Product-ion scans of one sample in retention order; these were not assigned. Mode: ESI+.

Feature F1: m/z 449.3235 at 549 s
449.3229/100
447.3095/14
151.0744/11
127.0744/10
111.1140/10
205.1926/8
409.3250/7
191.1075/7
335.2589/6
432.2957/6
319.2476/6
115.0939/6
175.1447/5
205.1224/5
413.3332/5
447.3845/5
133.0977/5
201.1597/5

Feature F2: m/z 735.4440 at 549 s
365.1352/100
381.2958/64
366.1358/24
393.2976/23
337.1048/16
733.4813/14
338.1074/7
732.5231/6
394.3007/5
365.2968/4
377.2992/4
382.2955/4
453.3338/3
379.2762/3
731.5286/3
731.4955/3
419.3119/3
733.4202/3

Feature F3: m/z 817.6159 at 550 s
393.2953/100
447.3060/64
394.2990/25
448.3095/22
449.3226/14
337.0984/10
184.0735/9
505.3477/6
391.3187/6
815.5254/5
133.0844/5
815.5885/5
501.3523/5
305.2403/4
338.1077/4
813.5280/4
395.3011/3
365.1342/3

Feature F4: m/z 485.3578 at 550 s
485.3563/100
311.2030/7
483.3423/7
467.3511/6
217.1656/6
187.1509/6
151.1133/6
449.3551/6
185.1353/6
109.1049/5
130.0735/5
423.3178/5
130.0483/5
212.1128/4
451.3345/4
329.2445/4
189.1110/4
449.2981/4

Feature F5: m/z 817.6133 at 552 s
393.2979/100
447.3065/87
337.1025/40
448.3036/28
365.1359/26
394.3015/22
815.4747/16
185.0782/14
815.5588/14
366.1332/13
449.3156/12
459.3264/12
477.3222/12
814.5722/11
305.2481/11
477.3566/10
503.3295/10
447.3496/10

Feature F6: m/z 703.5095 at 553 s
542.4390/100
365.1345/88
540.4601/57
337.1052/53
543.4424/43
541.4605/28
175.1314/28
233.1732/25
117.0898/25
701.5026/25
115.0741/21
701.4366/18
377.3267/17
157.1190/15
389.2539/15
505.3326/14
621.4141/13
679.4622/12

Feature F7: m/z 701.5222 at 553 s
542.4396/100
540.4595/100
175.1315/50
233.1733/43
365.1328/40
117.0908/30
337.1069/29
699.4842/27
541.4652/22
291.2137/21
522.4537/17
679.4582/16
215.1599/16
338.1006/15
505.3393/15
563.3731/14
389.2570/13
699.5356/12

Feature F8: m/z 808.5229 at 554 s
808.5248/100
365.1355/69
337.1054/42
507.3429/37
177.1089/34
293.1378/30
805.5101/29
551.3715/26
393.3068/26
495.3512/24
283.2632/24
133.0848/24
806.6412/23
383.2261/23
366.1388/23
806.5556/21
221.1392/21
165.0896/21

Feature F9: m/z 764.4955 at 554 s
337.1030/100
764.4892/72
338.1081/43
365.1375/40
449.3271/32
393.2985/32
451.3312/25
283.2630/24
507.3344/24
761.5158/23
177.1105/20
131.0702/15
453.3441/14
762.4888/14
551.3713/14
394.3058/14
315.2296/13
435.3381/13

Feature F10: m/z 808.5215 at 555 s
365.1332/100
337.1036/67
133.0853/51
177.1091/46
507.3426/42
808.5198/40
806.5800/38
495.3430/33
293.1388/32
366.1383/23
205.1920/22
805.5461/21
232.1315/19
805.6252/18
315.2871/17
137.1303/17
295.6857/17
465.3273/16

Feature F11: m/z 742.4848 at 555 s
337.1003/100
742.4938/69
740.4830/61
293.1392/53
249.1119/42
133.0853/41
379.3521/36
177.1093/36
740.5882/35
493.2084/28
382.2946/28
371.2213/24
309.1991/24
415.2520/24
483.1480/23
381.2969/23
221.1362/23
507.3463/22

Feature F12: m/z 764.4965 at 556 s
337.1006/100
338.1113/33
449.3202/33
365.1375/27
764.4931/26
283.2618/24
133.0871/22
761.5071/19
249.1142/18
762.4701/18
233.1836/16
149.0928/15
421.2906/15
465.2899/14
447.3272/13
177.1111/13
551.3668/13
393.2954/13

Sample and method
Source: Homo sapiens
Instrument: maXis
Study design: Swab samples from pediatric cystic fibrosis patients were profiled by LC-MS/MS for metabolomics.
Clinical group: pediatric cystic fibrosis
Method: maXis LC-MS/MS
Project: Pediatric CF samples
Tags: Cystic fibrosis, pediatric
